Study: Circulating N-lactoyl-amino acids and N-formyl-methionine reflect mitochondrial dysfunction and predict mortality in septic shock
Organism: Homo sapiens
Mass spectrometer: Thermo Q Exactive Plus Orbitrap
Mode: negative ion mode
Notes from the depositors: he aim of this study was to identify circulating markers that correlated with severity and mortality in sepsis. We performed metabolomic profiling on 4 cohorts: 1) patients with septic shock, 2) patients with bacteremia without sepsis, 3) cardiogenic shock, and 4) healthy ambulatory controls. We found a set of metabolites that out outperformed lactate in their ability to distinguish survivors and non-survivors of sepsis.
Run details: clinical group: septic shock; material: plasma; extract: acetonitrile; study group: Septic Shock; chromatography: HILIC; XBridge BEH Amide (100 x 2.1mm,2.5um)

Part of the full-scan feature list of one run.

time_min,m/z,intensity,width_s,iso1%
1.45,224.062,1.6e7,5,-
1.45,372.113,1.4e7,5,17
1.45,250.014,7.8e6,5,7
1.45,183.012,5.7e6,3,-
1.45,589.189,4.6e6,3,26
1.45,399.132,3.6e6,5,18
1.45,197.155,3.6e6,5,-
1.45,618.393,3.6e6,3,-
1.45,225.070,3.1e6,5,21
1.45,616.377,2.9e6,3,29
1.45,592.377,2.3e6,3,35
1.45,520.156,1.6e6,3,-
1.45,225.060,1.5e6,5,38
1.45,311.096,1.3e6,3,-
1.47,396.158,3.6e8,6,19
1.47,292.147,6.1e7,5,16
1.47,382.142,1.1e7,5,16
1.47,344.108,5.6e6,6,18
1.47,209.082,2.6e6,6,13
1.47,560.241,1.8e6,6,34
1.49,223.098,1.1e8,6,13
1.49,379.143,2.6e7,6,17
1.49,179.108,4.1e6,7,12
1.49,101.061,3.4e6,6,8
1.49,115.040,2.3e6,7,-
1.49,864.576,1.3e6,6,64
1.49,421.153,1.3e6,7,25
1.49,866.591,1.2e6,6,44
1.49,195.139,1.2e6,6,-
1.51,293.176,8.5e6,6,19
1.51,171.139,8.4e6,6,10
1.51,840.576,4.8e6,6,53
1.51,421.223,3.4e6,6,31
1.51,868.607,1.6e6,7,49
1.51,137.024,1.4e6,6,-
1.51,193.123,1.3e6,7,12
1.51,296.071,1.1e6,5,-
1.53,230.078,4.3e7,6,8
1.53,126.031,2.1e7,6,4
1.53,170.057,1.1e7,6,7
1.53,292.102,5.1e6,6,16
1.53,140.047,3.5e6,8,-
1.53,157.087,2.7e6,7,10
1.53,213.063,1.2e6,7,-
1.55,816.576,5.3e6,6,42
1.55,169.123,4.6e6,7,9
1.55,818.591,2.7e6,8,43
1.55,631.199,1.7e6,6,31
1.55,412.286,1.6e6,6,26
1.55,349.123,1.5e6,6,-
1.55,844.607,1.2e6,8,47
1.57,294.056,2.6e8,7,12
1.57,157.123,4.9e6,5,9
1.57,198.023,4.4e6,6,8
1.57,279.614,3.0e6,6,24
1.57,326.116,2.7e6,13,14
1.57,589.118,1.7e6,5,29
1.57,256.076,1.2e6,6,-
1.57,134.061,1.1e6,7,-
1.59,167.035,6.4e6,5,-
1.59,185.118,2.9e6,5,11
1.59,148.040,2.1e6,6,-
1.59,246.577,1.4e6,6,-
1.59,187.134,1.2e6,6,-
1.61,186.052,2.0e8,6,6
1.61,246.073,1.5e8,6,9
1.61,112.015,1.3e8,6,-
1.61,168.041,4.3e7,6,6
1.61,142.026,2.3e7,6,5
1.61,229.058,2.2e7,6,9
1.61,123.020,2.1e7,6,5
1.61,138.031,2.0e7,6,5
1.61,143.108,1.8e7,3,8
1.61,222.029,1.4e7,6,6
1.61,155.046,1.2e7,6,6
1.61,156.042,1.2e7,6,6
1.61,298.087,1.0e7,5,10
1.61,156.996,9.7e6,5,6
1.61,95.025,8.8e6,6,4
1.61,370.142,8.2e6,15,18
1.61,165.092,8.0e6,5,11
1.61,373.111,4.6e6,3,-
1.61,280.622,4.5e6,5,31
1.61,254.061,3.2e6,5,-
1.61,511.304,3.2e6,3,25
1.61,151.040,3.1e6,5,-
1.61,96.021,2.5e6,5,-
1.61,107.050,2.3e6,6,-
1.61,330.167,2.3e6,3,-
1.61,187.049,2.0e6,5,-
1.61,110.036,2.0e6,5,-
1.61,352.151,1.8e6,3,-
1.61,82.954,1.8e6,7,-
1.61,163.040,1.7e6,3,-
1.61,82.017,1.6e6,5,-
1.61,509.289,1.4e6,3,-
1.61,247.071,1.4e6,6,-
1.61,167.108,1.4e6,6,-
1.61,113.012,1.3e6,5,-
1.61,183.103,1.3e6,6,-
1.61,360.103,1.1e6,5,-
1.63,319.119,3.3e7,5,18
1.63,255.088,7.2e6,18,14
1.63,232.058,6.2e6,7,8
1.63,506.178,2.0e6,5,-
1.63,498.290,1.3e6,5,36
1.65,129.056,5.8e7,14,7
1.65,316.115,2.0e7,6,13
1.65,101.061,2.5e6,19,-
1.65,182.046,1.5e6,9,-
1.65,237.077,1.2e6,12,-
1.67,357.051,6.3e6,7,15
1.67,159.103,1.3e6,6,9
1.68,582.378,4.6e6,6,29
1.70,580.362,1.4e7,5,33
1.70,254.623,1.0e7,5,27
1.70,249.048,5.1e6,8,6
1.70,602.347,3.9e6,6,35
1.70,563.347,2.1e6,5,28
1.72,516.157,9.0e7,5,26
1.72,554.347,2.0e7,6,27
1.72,233.039,1.2e7,5,12
1.72,578.347,1.1e7,5,29
1.72,330.092,1.1e7,5,16
1.72,472.166,4.0e6,5,25
1.72,537.331,3.3e6,6,30
1.72,579.152,2.3e6,6,28
1.72,561.331,1.9e6,5,31
1.72,375.113,1.7e6,5,19
1.72,524.279,1.3e6,5,29
1.72,480.310,1.1e6,6,25
1.74,255.631,5.7e6,6,30
1.74,500.279,2.4e6,6,28
1.76,373.117,2.0e6,8,-
1.76,401.112,1.7e6,10,15
1.76,478.294,1.5e6,6,27
1.78,476.279,1.4e6,7,25
1.80,87.009,3.5e6,6,4
1.82,416.157,9.5e6,7,19
1.82,90.019,3.3e6,10,-
1.82,247.082,2.2e6,16,-
1.82,114.020,1.3e6,9,5
1.84,239.093,1.9e6,17,13
1.84,373.046,1.9e6,8,14
1.86,468.188,1.5e6,10,24
1.88,471.198,1.2e6,10,22
1.90,101.061,1.5e6,14,-
1.90,374.082,1.4e6,31,-
1.92,310.051,1.5e7,17,12
1.96,115.040,9.4e6,16,6
1.98,610.103,2.0e6,12,27
1.99,138.056,1.9e6,21,9
1.99,115.076,1.7e6,13,6
2.01,653.214,1.5e7,16,32
2.01,255.056,1.5e7,21,10
2.03,299.046,5.9e7,21,11
2.03,599.099,7.6e6,16,26
2.05,165.056,3.4e6,21,10
2.05,80.917,2.8e6,5,-
2.05,78.919,2.5e6,6,-
2.09,391.975,2.6e6,7,11
2.09,389.977,2.4e6,7,15
2.11,870.324,1.6e6,25,48
2.13,378.972,3.4e6,13,11
2.15,121.029,1.3e6,9,-
2.17,433.087,3.9e7,16,20
2.17,80.917,7.8e6,10,-
2.17,78.919,6.9e6,9,-
2.23,211.073,2.1e6,12,21
2.25,112.015,1.1e7,16,3
2.25,254.623,3.9e6,19,31
2.25,151.051,3.6e6,12,7
2.25,449.082,1.6e6,12,24
2.26,353.161,1.8e8,31,20
2.26,156.042,1.7e6,20,-
2.28,177.128,3.5e6,32,12
2.28,580.362,3.3e6,27,-
2.28,578.347,2.8e6,26,-
2.28,200.031,2.5e6,20,7
2.28,554.199,1.6e6,17,29
2.28,555.350,1.6e6,26,20
2.30,707.329,1.6e7,10,39
2.32,101.061,1.6e6,23,-
2.34,267.124,1.8e6,29,18
2.34,107.050,1.4e6,14,-
2.36,554.346,5.5e6,26,-
2.36,723.324,5.3e6,13,42
2.36,130.066,1.1e6,19,-
2.38,101.025,1.7e6,17,5
2.40,204.067,3.9e6,26,12
2.42,131.071,7.6e6,20,8
2.42,174.056,1.6e6,19,-
2.54,255.631,1.2e7,8,25
2.54,287.612,4.8e6,7,29
2.54,512.269,3.4e6,7,25
2.54,469.227,1.3e6,8,29
2.56,115.040,7.4e6,14,5
2.56,296.617,3.8e6,11,28
2.56,223.061,2.4e6,11,15
2.56,165.042,1.5e6,11,5
2.56,328.162,1.3e6,8,43
2.56,85.005,1.3e6,9,-
2.58,288.620,9.0e6,11,32
2.58,87.009,7.1e6,4,-
2.58,90.019,5.4e6,4,-
2.58,116.929,1.2e6,14,-
2.58,383.135,1.1e6,11,20
2.60,369.156,2.3e8,14,20
2.60,488.125,3.0e7,9,24
2.60,367.140,1.1e7,11,20
2.60,330.092,6.4e6,11,16
2.60,495.151,5.2e6,13,27
2.60,448.307,4.5e6,11,30
2.60,233.039,4.3e6,11,11
2.60,875.355,3.5e6,12,49
2.60,261.613,2.8e6,11,30
2.60,505.033,2.0e6,15,23
2.60,471.242,1.4e6,11,24
2.60,444.135,1.3e6,9,25
2.60,94.981,1.3e6,13,-
2.60,514.285,1.2e6,9,32
2.64,149.028,3.0e6,13,5
2.66,90.019,3.1e7,13,-
2.68,193.123,1.7e6,34,14
2.70,739.319,1.5e7,27,37
2.75,140.047,3.1e6,12,6
2.79,184.036,1.8e6,31,8
2.79,221.067,1.3e6,12,9
2.81,432.151,1.5e6,26,20
2.83,554.199,1.3e6,25,28
2.85,87.009,1.6e7,12,-
2.85,118.059,4.6e6,24,-
2.87,90.019,1.5e7,12,-
2.91,117.056,8.2e7,24,0
2.95,140.047,2.7e6,14,-
2.97,101.061,1.2e6,18,-
3.09,141.017,3.6e6,31,5
3.21,405.133,1.2e7,8,21
3.21,135.031,8.1e6,9,5
3.21,134.895,2.6e6,17,-
3.21,171.008,1.1e6,7,5
3.23,279.039,2.0e7,7,11
3.23,238.049,3.0e6,8,9
3.23,188.035,2.0e6,8,12
3.23,243.062,1.8e6,9,11
3.25,112.052,5.4e7,9,4
3.25,148.028,1.4e7,5,5
3.25,178.051,3.7e6,9,9
3.25,177.023,3.3e6,10,7
3.25,481.185,2.2e6,8,25
3.25,353.161,1.6e6,14,23
3.25,191.020,1.2e6,22,7
3.27,404.104,3.6e7,13,-
3.27,406.100,1.2e7,13,17
3.27,369.130,4.6e6,26,12
3.27,440.139,2.7e6,16,23
3.27,255.135,1.7e6,19,14
3.27,96.970,1.4e6,9,-
3.29,419.112,6.3e6,10,21
3.29,608.235,1.9e6,12,38
3.31,383.135,5.7e7,10,21
3.31,150.025,5.3e6,8,5
3.31,211.002,4.7e6,12,6
3.31,193.035,1.5e6,9,6
3.31,176.039,1.5e6,27,-
3.33,385.151,5.1e7,13,21
3.33,181.051,4.1e7,12,10
3.33,368.127,2.6e7,27,-
3.33,405.107,6.4e6,13,-
3.33,92.928,6.0e6,16,-
3.33,324.100,3.8e6,12,14
3.33,360.077,3.1e6,10,18
3.33,199.038,1.6e6,8,7
3.34,164.058,1.2e6,8,8
3.36,470.088,3.6e6,21,20
3.40,281.055,3.6e7,9,10
3.40,245.078,1.7e6,9,12
3.44,157.037,2.7e6,9,5
3.46,305.055,2.3e6,9,12
3.60,428.077,7.7e6,8,17
3.60,117.056,2.1e6,17,-
3.62,255.233,1.3e6,22,20
3.62,180.053,1.2e6,8,6
3.64,385.151,6.4e7,6,20
3.64,262.620,4.4e6,6,29
3.64,543.297,2.1e6,5,24
3.64,526.248,1.7e6,5,25
3.66,241.120,9.8e6,6,11
3.66,263.628,5.5e6,6,30
3.66,528.264,3.6e6,6,28
3.66,102.020,1.4e6,7,-
3.66,103.040,1.4e6,5,-
3.68,197.068,2.7e6,12,8
3.68,264.101,1.2e6,7,-
3.70,263.104,2.1e8,5,14
3.70,145.062,7.9e6,5,6
3.70,299.080,5.7e6,5,13
3.70,302.115,3.3e6,5,15
3.72,283.082,2.0e7,5,14
3.72,106.059,1.2e7,4,11
3.72,166.018,2.1e6,5,-
3.72,102.020,1.9e6,5,7
3.72,286.115,1.8e6,5,33
3.72,112.986,1.4e6,6,-
3.72,117.019,1.2e6,6,7
3.74,124.991,8.3e7,5,2
3.74,106.059,2.7e7,4,5
3.74,300.040,5.8e6,6,9
3.74,89.025,5.1e6,20,-
3.74,92.035,3.3e6,20,-
3.74,75.009,2.7e6,12,3
3.74,129.019,2.3e6,6,-
3.74,221.111,2.1e6,4,-
3.74,94.981,1.5e6,5,-
3.74,183.139,1.5e6,4,11
3.74,486.083,1.4e6,6,21
3.74,215.073,1.3e6,4,-
3.74,93.997,1.2e6,4,-
3.74,151.026,1.2e6,9,5
3.74,79.957,1.2e6,5,-
3.76,525.271,5.1e6,6,28
3.76,101.025,4.1e6,5,5
3.76,111.045,2.7e6,5,-
3.76,271.626,2.5e6,6,26
3.78,94.925,5.1e6,38,-
3.78,464.302,2.1e6,6,30
3.78,230.997,1.8e6,6,9
3.80,237.077,3.5e7,6,13
3.80,194.046,1.3e7,6,10
3.80,149.097,1.5e6,5,-
3.80,82.954,1.4e6,22,-
3.80,470.138,1.3e6,6,24
3.82,216.981,1.7e7,6,8
3.82,225.025,4.7e6,7,3
3.82,101.061,1.1e6,30,6
3.84,92.928,9.7e6,10,-
3.84,94.925,6.8e6,6,-
3.84,208.935,1.3e6,7,-
3.86,134.895,8.9e6,7,-
3.86,336.073,7.7e6,5,16
3.86,136.892,2.8e6,6,-
3.86,197.808,2.6e6,5,-
3.86,195.811,2.1e6,5,-
3.86,193.035,1.9e6,5,-
3.86,509.276,1.6e6,5,29
3.86,262.039,1.5e6,6,8
3.86,96.922,1.2e6,11,-
3.86,199.805,1.2e6,5,-
3.86,96.970,1.2e6,16,-
3.88,511.292,4.2e6,5,29
3.88,307.119,2.0e6,6,17
3.88,269.067,1.4e6,5,-
3.92,117.056,2.1e6,6,5
3.94,201.054,1.3e6,10,6
4.02,300.040,5.5e6,6,8
4.05,155.010,2.5e6,6,7
4.05,243.018,1.7e6,5,-
4.05,539.250,1.7e6,6,32
4.05,133.051,1.4e6,6,-
4.06,203.083,2.0e7,7,12
4.06,165.019,2.2e6,5,8
4.06,111.020,2.1e6,6,-
4.06,188.056,1.8e6,6,7
4.06,261.041,1.1e6,7,10
4.08,302.110,1.7e6,5,33
4.10,90.028,1.4e7,5,-
4.10,261.079,3.6e6,7,11
4.10,470.088,2.7e6,5,20
4.10,87.009,1.5e6,9,-
4.10,257.035,1.4e6,6,-
4.12,92.035,5.2e8,7,0
4.12,89.025,4.0e8,6,0
4.12,164.072,4.2e7,7,9
4.12,190.052,2.4e7,7,3
4.12,199.038,1.7e7,7,8
4.12,223.082,1.7e7,7,8
4.12,193.062,1.5e7,6,-
4.12,187.042,1.0e7,6,7
4.12,189.056,6.5e6,6,-
4.12,264.089,3.9e6,6,8
4.12,192.066,3.7e6,6,-
4.12,163.061,3.3e6,8,17
4.12,215.033,2.8e6,8,7
4.12,186.046,2.7e6,6,10
4.12,256.103,2.3e6,6,-
4.12,196.048,2.1e6,6,-
4.12,224.022,1.8e6,5,-
4.12,204.048,1.8e6,7,7
4.12,182.066,1.8e6,5,-
4.12,90.019,1.7e6,7,-
4.12,253.093,1.7e6,6,11
4.12,360.077,1.3e6,8,-
4.12,227.032,1.2e6,5,-
4.14,105.047,2.7e7,3,2
4.14,103.040,2.1e7,3,5
4.14,279.099,1.7e6,5,-
4.14,206.067,1.2e6,8,10
4.16,103.040,2.2e7,11,5
4.16,204.068,1.6e6,5,-
4.16,206.074,1.6e6,5,-
